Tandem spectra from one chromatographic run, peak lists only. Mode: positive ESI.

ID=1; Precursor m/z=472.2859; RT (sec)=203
- 87.0415 | 0.11
- 89.0582 | 0.58
- 133.0844 | 1.00
- 155.0967 | 0.13
- 177.1100 | 0.84
- 178.1136 | 0.14
- 199.1211 | 0.15
- 221.1371 | 0.36
- 265.1630 | 0.09
- 283.1737 | 0.09
END

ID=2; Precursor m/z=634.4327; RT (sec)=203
- 133.0830 | 0.14
- 145.0819 | 0.05
- 221.1363 | 0.08
- 243.1693 | 0.08
- 273.1555 | 0.06
- 297.1969 | 0.05
- 346.2246 | 0.06
- 455.2651 | 0.05
- 623.3429 | 0.06
- 634.4345 | 1.00
END

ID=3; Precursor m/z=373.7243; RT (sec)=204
- 89.0583 | 0.37
- 146.0901 | 0.44
- 149.0583 | 0.35
- 155.1051 | 0.52
- 169.0831 | 0.33
- 169.1008 | 0.33
- 177.1092 | 1.00
- 230.1296 | 0.43
- 254.1431 | 0.45
- 356.2126 | 0.38
END

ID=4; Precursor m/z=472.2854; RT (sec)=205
- 89.0590 | 0.39
- 103.0392 | 0.22
- 133.0834 | 1.00
- 142.0931 | 0.21
- 147.0971 | 0.21
- 177.1104 | 0.62
- 191.1290 | 0.16
- 193.0513 | 0.17
- 221.1370 | 0.28
- 249.1719 | 0.21
END

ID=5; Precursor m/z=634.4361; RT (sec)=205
- 89.0572 | 0.42
- 133.0853 | 1.00
- 177.1096 | 0.97
- 235.1539 | 0.21
- 323.2030 | 0.20
- 367.2316 | 0.40
- 411.2601 | 0.29
- 455.2796 | 0.29
- 557.3516 | 0.51
- 634.4330 | 0.72
END

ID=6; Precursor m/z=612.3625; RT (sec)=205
- 103.0398 | 0.09
- 133.0740 | 0.13
- 228.1150 | 0.10
- 246.1656 | 0.11
- 251.0443 | 0.11
- 315.0236 | 0.12
- 486.2180 | 0.10
- 529.1721 | 0.10
- 581.8129 | 0.11
- 612.3599 | 1.00
END

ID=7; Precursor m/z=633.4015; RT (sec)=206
- 133.0841 | 0.52
- 147.0987 | 0.17
- 175.0932 | 0.15
- 177.1109 | 0.32
- 191.1244 | 0.17
- 221.1360 | 0.20
- 323.2125 | 0.15
- 499.3108 | 0.17
- 557.3541 | 0.17
- 633.4048 | 1.00
END

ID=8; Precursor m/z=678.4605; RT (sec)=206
- 87.0436 | 0.04
- 133.0838 | 0.11
- 177.1119 | 0.09
- 183.0558 | 0.04
- 205.1442 | 0.04
- 221.1368 | 0.06
- 371.1585 | 0.03
- 419.2557 | 0.03
- 580.3251 | 0.03
- 678.4637 | 1.00
END

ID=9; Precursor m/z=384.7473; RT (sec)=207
- 89.0586 | 1.00
- 124.0768 | 0.41
- 129.0917 | 0.45
- 133.0858 | 0.60
- 166.0926 | 0.61
- 168.1026 | 0.38
- 177.1115 | 0.95
- 227.1372 | 0.38
- 237.1493 | 0.40
- 347.1816 | 0.38
END

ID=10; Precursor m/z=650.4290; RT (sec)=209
- 131.0650 | 0.11
- 145.0497 | 0.20
- 325.1270 | 0.13
- 397.2458 | 0.11
- 525.1247 | 0.11
- 633.4083 | 0.14
- 634.3157 | 0.11
- 634.4522 | 0.19
- 647.3206 | 0.11
- 650.4324 | 1.00
END

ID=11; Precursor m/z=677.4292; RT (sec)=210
- 133.0845 | 0.62
- 177.1052 | 0.21
- 189.0518 | 0.13
- 191.1277 | 0.15
- 235.1490 | 0.22
- 367.2202 | 0.14
- 411.2660 | 0.16
- 601.3698 | 0.28
- 670.5864 | 0.19
- 677.4313 | 1.00
END

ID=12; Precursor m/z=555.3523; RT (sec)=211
- 89.0586 | 0.21
- 133.0840 | 1.00
- 177.1095 | 0.45
- 210.1135 | 0.22
- 232.1319 | 0.14
- 546.8335 | 0.24
- 547.3352 | 0.27
- 549.3256 | 0.20
- 549.7933 | 0.15
- 555.3496 | 0.48
END

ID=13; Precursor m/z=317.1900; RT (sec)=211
- 171.1001 | 0.08
- 189.1437 | 0.09
- 240.0539 | 0.09
- 249.9063 | 0.08
- 273.1189 | 0.10
- 280.1607 | 0.09
- 280.1941 | 0.11
- 282.2411 | 0.10
- 298.1929 | 0.15
- 317.1908 | 1.00
END

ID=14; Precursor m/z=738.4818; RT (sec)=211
- 87.0398 | 0.03
- 89.0559 | 0.04
- 133.0838 | 0.10
- 177.1093 | 0.04
- 221.1392 | 0.02
- 721.4577 | 0.11
- 722.4695 | 0.03
- 730.4229 | 0.02
- 730.4592 | 0.02
- 738.4825 | 1.00
END

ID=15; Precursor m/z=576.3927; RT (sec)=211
- 131.0681 | 0.06
- 133.0825 | 0.30
- 177.1087 | 0.11
- 191.1220 | 0.05
- 295.6864 | 0.05
- 559.3676 | 0.49
- 560.3699 | 0.10
- 568.8511 | 0.05
- 569.3509 | 0.04
- 576.3957 | 1.00
END

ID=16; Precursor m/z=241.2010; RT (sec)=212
- 99.0410 | 0.22
- 109.0646 | 0.16
- 123.1151 | 0.74
- 124.1186 | 0.23
- 130.0962 | 0.20
- 222.1622 | 0.14
- 225.1346 | 0.16
- 225.1530 | 0.17
- 227.1800 | 0.15
- 241.2019 | 1.00
END

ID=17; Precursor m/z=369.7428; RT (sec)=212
- 89.0589 | 0.54
- 133.0842 | 1.00
- 175.1087 | 0.24
- 177.1105 | 0.34
- 191.1272 | 0.21
- 206.1213 | 0.22
- 221.1340 | 0.20
- 228.1466 | 0.27
- 235.1544 | 0.35
- 279.1868 | 0.21
END

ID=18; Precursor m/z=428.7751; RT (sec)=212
- 89.0572 | 1.00
- 102.0667 | 0.72
- 133.0827 | 0.58
- 133.1182 | 0.47
- 177.1102 | 0.83
- 191.1253 | 0.45
- 221.1363 | 0.77
- 228.1160 | 0.98
- 283.1709 | 0.48
- 411.2524 | 0.44
END

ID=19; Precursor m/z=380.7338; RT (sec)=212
- 89.0570 | 0.55
- 133.0841 | 1.00
- 134.0848 | 0.45
- 177.1092 | 0.66
- 195.1095 | 0.59
- 202.1195 | 0.47
- 217.1171 | 0.65
- 235.1530 | 0.79
- 239.1395 | 0.44
- 283.1642 | 0.62
END

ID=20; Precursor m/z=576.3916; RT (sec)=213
- 89.0559 | 0.17
- 131.0694 | 0.11
- 133.0861 | 0.23
- 177.1095 | 0.40
- 559.3584 | 0.31
- 560.3558 | 0.12
- 568.8661 | 0.22
- 569.3574 | 0.14
- 571.3253 | 0.10
- 576.3937 | 1.00
END

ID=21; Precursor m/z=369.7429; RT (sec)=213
- 89.0582 | 0.57
- 102.0658 | 0.39
- 133.0840 | 1.00
- 166.0888 | 0.31
- 177.1117 | 0.60
- 191.1241 | 0.43
- 213.1404 | 0.26
- 351.1868 | 0.25
- 368.2386 | 0.43
- 369.7460 | 0.30
END

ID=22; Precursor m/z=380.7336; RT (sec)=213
- 89.0583 | 0.88
- 103.0736 | 0.48
- 124.0791 | 0.46
- 133.0821 | 1.00
- 144.0769 | 0.41
- 173.0932 | 0.40
- 177.1127 | 0.50
- 203.1224 | 0.40
- 205.1384 | 0.43
- 261.1503 | 0.38
END

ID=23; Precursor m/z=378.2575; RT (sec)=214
- 80.0515 | 0.54
- 133.0845 | 1.00
- 134.0871 | 0.65
- 155.0965 | 0.83
- 177.1095 | 0.71
- 201.1601 | 0.50
- 313.1573 | 0.49
- 323.2109 | 0.50
- 334.1879 | 0.94
- 361.2341 | 0.53
END

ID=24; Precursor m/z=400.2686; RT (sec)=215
- 133.0831 | 1.00
- 147.1001 | 0.48
- 151.0830 | 0.40
- 177.1105 | 0.94
- 191.1244 | 0.64
- 228.1459 | 0.66
- 235.1499 | 0.70
- 281.1804 | 0.45
- 383.2426 | 0.40
- 383.7397 | 0.53
END

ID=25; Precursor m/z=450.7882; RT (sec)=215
- 89.0574 | 0.46
- 133.0837 | 1.00
- 134.0865 | 0.21
- 173.0936 | 0.20
- 177.1117 | 0.87
- 221.1319 | 0.44
- 250.1551 | 0.34
- 265.1710 | 0.21
- 397.2482 | 0.21
- 441.2667 | 0.22
END

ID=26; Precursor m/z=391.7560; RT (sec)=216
- 89.0529 | 0.74
- 133.0831 | 0.85
- 173.1109 | 0.67
- 177.1125 | 1.00
- 178.1141 | 0.81
- 184.1163 | 0.72
- 191.1275 | 0.81
- 202.1174 | 0.68
- 221.1360 | 0.71
- 250.1567 | 0.80
END

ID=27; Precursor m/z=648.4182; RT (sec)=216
- 89.0574 | 0.28
- 129.0904 | 0.22
- 131.0689 | 0.27
- 133.0836 | 0.99
- 134.0889 | 0.24
- 177.1109 | 0.96
- 191.1255 | 0.23
- 367.2320 | 0.19
- 571.3705 | 0.17
- 648.4242 | 1.00
END

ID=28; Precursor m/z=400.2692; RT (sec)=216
- 89.0617 | 0.79
- 103.0747 | 0.67
- 129.0862 | 0.51
- 133.0849 | 0.74
- 161.1126 | 0.62
- 177.1091 | 1.00
- 237.1584 | 0.54
- 239.1363 | 0.88
- 250.1720 | 0.60
- 257.1647 | 0.74
END

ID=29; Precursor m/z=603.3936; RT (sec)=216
- 87.0415 | 0.17
- 89.0588 | 0.41
- 133.0839 | 1.00
- 177.1089 | 0.17
- 235.1520 | 0.15
- 249.1635 | 0.16
- 309.1888 | 0.17
- 397.2359 | 0.14
- 411.2593 | 0.17
- 603.3967 | 0.36
END

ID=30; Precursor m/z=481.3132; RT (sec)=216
- 89.0569 | 0.30
- 131.1036 | 0.16
- 133.0850 | 1.00
- 175.0936 | 0.16
- 177.1104 | 0.31
- 195.1161 | 0.29
- 364.2091 | 0.16
- 472.8077 | 0.18
- 473.3051 | 0.19
- 475.2811 | 0.20
END

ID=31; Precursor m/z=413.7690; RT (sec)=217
- 89.0561 | 0.55
- 103.0740 | 0.26
- 133.0830 | 0.71
- 147.1032 | 0.30
- 168.1022 | 0.33
- 177.1103 | 1.00
- 191.1264 | 0.42
- 206.1326 | 0.27
- 221.1358 | 0.32
- 367.2322 | 0.31
END

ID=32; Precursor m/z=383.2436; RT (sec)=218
- 85.0642 | 0.44
- 87.0295 | 0.42
- 89.0569 | 0.48
- 133.0839 | 1.00
- 147.1019 | 0.42
- 155.0929 | 0.46
- 192.1251 | 0.90
- 346.7183 | 0.47
- 364.2396 | 0.93
- 367.1725 | 0.51
END

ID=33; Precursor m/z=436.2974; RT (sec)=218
- 89.0568 | 1.00
- 133.0835 | 0.81
- 171.0999 | 0.52
- 177.1183 | 0.52
- 221.1434 | 0.30
- 224.1234 | 0.30
- 243.1480 | 0.28
- 309.1820 | 0.30
- 378.7576 | 0.30
- 431.3554 | 0.28
END

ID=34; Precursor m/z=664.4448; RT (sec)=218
- 103.0734 | 0.02
- 133.0846 | 0.11
- 177.1087 | 0.02
- 191.1266 | 0.03
- 193.0463 | 0.02
- 425.2756 | 0.02
- 647.4178 | 0.15
- 648.4246 | 0.07
- 651.3198 | 0.02
- 664.4460 | 1.00
END

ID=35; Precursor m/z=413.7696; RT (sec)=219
- 89.0577 | 0.38
- 129.0881 | 0.18
- 133.0844 | 1.00
- 134.0841 | 0.19
- 177.1087 | 0.46
- 184.1156 | 0.14
- 206.1311 | 0.18
- 221.1346 | 0.14
- 228.1464 | 0.19
- 235.1477 | 0.18
END

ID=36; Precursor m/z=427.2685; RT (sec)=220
- 89.0570 | 0.82
- 133.0831 | 1.00
- 147.0995 | 0.23
- 155.0957 | 0.25
- 175.1127 | 0.31
- 177.1112 | 0.48
- 197.1248 | 0.27
- 228.1444 | 0.30
- 235.1523 | 0.24
- 257.1657 | 0.23
END

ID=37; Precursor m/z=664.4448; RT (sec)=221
- 103.0366 | 0.11
- 117.0886 | 0.14
- 133.0842 | 0.13
- 221.1414 | 0.20
- 237.0725 | 0.23
- 368.2527 | 0.11
- 622.0295 | 0.23
- 647.4295 | 0.15
- 662.3533 | 0.11
- 664.4440 | 1.00
END

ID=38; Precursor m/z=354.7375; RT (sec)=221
- 87.0612 | 0.49
- 89.0575 | 0.47
- 103.0758 | 0.29
- 131.0809 | 0.25
- 133.0837 | 1.00
- 146.0893 | 0.35
- 177.1085 | 0.87
- 180.1111 | 0.29
- 290.1480 | 0.30
- 346.2271 | 0.30
END

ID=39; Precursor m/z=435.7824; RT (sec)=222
- 89.0590 | 0.76
- 90.0590 | 0.36
- 131.0682 | 0.34
- 133.0798 | 1.00
- 162.1124 | 0.33
- 177.1110 | 0.81
- 221.1399 | 0.45
- 265.1606 | 0.35
- 280.1796 | 0.32
- 419.2243 | 0.52
END

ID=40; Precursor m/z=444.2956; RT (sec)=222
- 89.0565 | 1.00
- 124.0802 | 0.24
- 133.0879 | 0.34
- 177.1113 | 0.65
- 191.1270 | 0.27
- 221.1386 | 0.43
- 227.1393 | 0.23
- 228.1437 | 0.48
- 239.1438 | 0.31
- 427.2633 | 0.41
END

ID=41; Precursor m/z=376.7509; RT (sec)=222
- 89.0568 | 0.22
- 129.0945 | 0.22
- 133.0844 | 0.87
- 134.0856 | 0.38
- 177.1094 | 1.00
- 182.1213 | 0.49
- 191.1246 | 0.25
- 197.1216 | 0.25
- 221.1379 | 0.30
- 235.1566 | 0.56
END

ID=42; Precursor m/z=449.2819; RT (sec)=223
- 89.0570 | 0.42
- 103.0746 | 0.14
- 133.0840 | 1.00
- 153.0994 | 0.15
- 155.0986 | 0.16
- 168.1038 | 0.24
- 177.1100 | 0.40
- 184.1165 | 0.33
- 213.1410 | 0.16
- 235.1511 | 0.19
END

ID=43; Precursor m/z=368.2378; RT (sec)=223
- 87.0417 | 0.40
- 89.0583 | 1.00
- 131.0860 | 0.32
- 133.0837 | 0.99
- 134.0902 | 0.31
- 147.0980 | 0.43
- 177.1103 | 0.46
- 182.1230 | 0.39
- 204.1301 | 0.29
- 217.1416 | 0.33
END

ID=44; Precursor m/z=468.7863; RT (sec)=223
- 89.0564 | 0.48
- 124.0778 | 0.20
- 133.0843 | 1.00
- 177.1107 | 0.52
- 195.1143 | 0.15
- 217.1200 | 0.21
- 221.1363 | 0.21
- 235.1512 | 0.15
- 239.1329 | 0.15
- 460.2744 | 0.30
END

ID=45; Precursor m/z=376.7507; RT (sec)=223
- 89.0574 | 0.55
- 124.0802 | 0.31
- 133.0833 | 1.00
- 147.0996 | 0.45
- 177.1108 | 0.47
- 191.1255 | 0.30
- 213.1361 | 0.30
- 228.1448 | 0.32
- 235.1456 | 0.32
- 323.2031 | 0.32
END

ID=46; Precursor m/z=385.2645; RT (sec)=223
- 87.0605 | 0.30
- 89.0585 | 0.37
- 103.0722 | 0.23
- 133.0843 | 1.00
- 177.1100 | 0.41
- 184.1160 | 0.39
- 191.1225 | 0.31
- 195.1120 | 0.32
- 235.1534 | 0.44
- 368.2460 | 0.25
END

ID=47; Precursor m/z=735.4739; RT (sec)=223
- 133.0846 | 0.85
- 177.1158 | 0.10
- 221.1360 | 0.14
- 279.1775 | 0.11
- 323.2127 | 0.10
- 499.3047 | 0.11
- 513.3229 | 0.13
- 601.3798 | 0.15
- 659.4158 | 0.14
- 735.4785 | 1.00
END

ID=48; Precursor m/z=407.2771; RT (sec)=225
- 89.0563 | 0.37
- 103.0747 | 0.34
- 133.0853 | 1.00
- 147.0987 | 0.64
- 177.1099 | 0.86
- 191.1235 | 0.54
- 224.1290 | 0.36
- 235.1512 | 0.37
- 390.2501 | 0.37
- 398.7604 | 0.36
END

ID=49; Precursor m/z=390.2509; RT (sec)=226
- 89.0566 | 0.26
- 103.0724 | 0.30
- 129.0882 | 0.22
- 131.0835 | 0.26
- 133.0853 | 1.00
- 162.1039 | 0.27
- 177.1121 | 0.31
- 221.1382 | 0.23
- 228.1471 | 0.26
- 235.1551 | 0.27
END

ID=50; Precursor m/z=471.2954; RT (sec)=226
- 89.0591 | 0.42
- 124.0790 | 0.15
- 133.0835 | 1.00
- 153.1010 | 0.14
- 177.1088 | 0.35
- 184.1196 | 0.15
- 199.1255 | 0.19
- 215.1177 | 0.16
- 221.1403 | 0.15
- 250.1537 | 0.19
END

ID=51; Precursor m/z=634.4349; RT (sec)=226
- 133.0843 | 0.13
- 147.0989 | 0.09
- 163.0555 | 0.07
- 177.1075 | 0.06
- 191.1233 | 0.04
- 293.1950 | 0.04
- 325.1107 | 0.04
- 617.4112 | 0.28
- 618.4113 | 0.08
- 634.4332 | 1.00
END

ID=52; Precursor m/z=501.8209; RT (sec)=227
- 89.0576 | 0.49
- 133.0833 | 0.99
- 147.0993 | 0.25
- 177.1110 | 1.00
- 206.1282 | 0.16
- 221.1391 | 0.16
- 228.1454 | 0.22
- 235.1533 | 0.15
- 243.1456 | 0.16
- 327.1963 | 0.15
END

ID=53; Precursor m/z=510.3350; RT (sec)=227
- 89.0558 | 0.20
- 117.0882 | 0.17
- 133.0842 | 1.00
- 177.1105 | 0.74
- 191.1257 | 0.17
- 221.1367 | 0.34
- 232.1270 | 0.17
- 265.1641 | 0.16
- 455.2753 | 0.13
- 510.3336 | 0.31
END

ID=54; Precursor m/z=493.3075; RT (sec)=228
- 89.0562 | 0.42
- 133.0836 | 1.00
- 146.0926 | 0.17
- 147.0997 | 0.16
- 162.1031 | 0.24
- 175.0939 | 0.15
- 177.1096 | 0.66
- 191.1249 | 0.14
- 221.1370 | 0.20
- 235.1522 | 0.15
END

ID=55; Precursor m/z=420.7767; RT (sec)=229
- 89.0597 | 0.35
- 101.0583 | 0.14
- 103.0756 | 0.20
- 131.0894 | 0.13
- 133.0840 | 1.00
- 147.0990 | 0.18
- 177.1082 | 0.41
- 213.1395 | 0.14
- 221.1362 | 0.25
- 323.2012 | 0.17
END

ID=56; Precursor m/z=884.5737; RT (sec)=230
- 101.0635 | 0.02
- 131.1038 | 0.03
- 133.0840 | 0.10
- 175.0896 | 0.03
- 177.1093 | 0.09
- 221.1389 | 0.03
- 237.1678 | 0.03
- 834.8085 | 0.03
- 867.5452 | 0.07
- 884.5812 | 1.00
END

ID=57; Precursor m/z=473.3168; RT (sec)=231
- 89.0573 | 0.52
- 133.0845 | 1.00
- 147.0993 | 0.39
- 177.1111 | 0.59
- 191.1261 | 0.44
- 206.1287 | 0.33
- 224.1309 | 0.38
- 239.1365 | 0.30
- 464.8026 | 0.72
- 467.2829 | 0.52
END

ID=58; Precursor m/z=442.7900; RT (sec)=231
- 87.0414 | 0.19
- 89.0577 | 0.80
- 124.0786 | 0.22
- 133.0835 | 1.00
- 144.0754 | 0.19
- 177.1124 | 0.50
- 206.1308 | 0.18
- 213.1350 | 0.25
- 235.1556 | 0.20
- 323.2077 | 0.16
END

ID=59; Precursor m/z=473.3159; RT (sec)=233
- 89.0577 | 0.60
- 101.0577 | 0.39
- 133.0821 | 1.00
- 177.1089 | 0.90
- 191.1246 | 0.46
- 221.1378 | 0.36
- 261.1481 | 0.47
- 323.2029 | 0.47
- 464.8055 | 0.55
- 465.3012 | 0.35
END

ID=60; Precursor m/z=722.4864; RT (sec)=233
- 89.0572 | 0.03
- 102.0520 | 0.03
- 133.0836 | 0.19
- 177.1059 | 0.03
- 326.2231 | 0.03
- 705.1764 | 0.03
- 705.4537 | 0.12
- 706.4632 | 0.06
- 720.4848 | 0.03
- 722.4902 | 1.00
END

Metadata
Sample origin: Homo sapiens
Mass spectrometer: maXis
Preparation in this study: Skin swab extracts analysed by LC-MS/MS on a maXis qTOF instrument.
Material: skin swab extract
Dataset: skin swabs
